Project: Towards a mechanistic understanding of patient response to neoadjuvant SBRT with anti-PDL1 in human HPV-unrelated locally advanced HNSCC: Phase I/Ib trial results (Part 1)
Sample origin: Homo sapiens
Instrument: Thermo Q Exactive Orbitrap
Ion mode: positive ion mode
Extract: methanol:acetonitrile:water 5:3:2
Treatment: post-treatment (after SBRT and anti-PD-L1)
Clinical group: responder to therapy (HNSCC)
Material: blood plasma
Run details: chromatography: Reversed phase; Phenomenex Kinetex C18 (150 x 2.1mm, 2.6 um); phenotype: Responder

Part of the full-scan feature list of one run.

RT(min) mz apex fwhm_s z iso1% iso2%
1.47 211.133 2.9e4 8 - - -
1.47 363.387 2.9e4 4 - - -
1.47 521.117 2.8e4 3 - - -
1.47 668.174 2.5e4 4 - - -
1.47 174.112 2.4e4 6 - - -
1.48 135.102 6.9e4 21 - - -
1.48 610.184 6.2e4 4 - - -
1.48 380.009 5.5e4 17 - - -
1.48 731.702 5.1e4 18 - - -
1.48 739.755 4.8e4 17 - - -
1.48 357.066 4.4e4 39 - - -
1.48 759.696 4.4e4 15 - - -
1.48 594.156 3.6e4 2 - - -
1.48 187.133 3.6e4 11 - - -
1.48 297.242 3.5e4 5 - - -
1.48 684.201 3.3e4 12 - - -
1.48 91.028 3.3e4 5 - - -
1.48 263.148 3.2e4 14 - - -
1.48 196.097 3.0e4 10 - - -
1.48 166.050 3.0e4 4 - - -
1.48 596.767 2.9e4 3 - - -
1.48 137.071 2.8e4 8 - - -
1.48 676.752 2.8e4 5 - - -
1.48 159.101 2.7e4 2 - - -
1.48 253.216 2.7e4 8 - - -
1.48 185.128 2.6e4 4 - - -
1.48 80.025 2.4e4 5 - - -
1.48 75.045 2.4e4 3 - - -
1.48 645.816 2.3e4 3 - - -
1.48 84.045 3.6e5 3 - - -
1.48 730.743 5.1e4 15 - - -
1.48 583.206 4.8e4 10 - - -
1.48 194.117 3.7e4 7 - - -
1.48 153.054 3.4e4 14 - - -
1.48 699.863 3.1e4 9 - - -
1.48 129.074 2.8e4 4 - - -
1.48 109.065 2.6e4 7 - - -
1.49 269.247 2.6e4 5 - - -
1.49 703.825 6.5e4 12 - - -
1.49 702.749 5.7e4 17 - - -
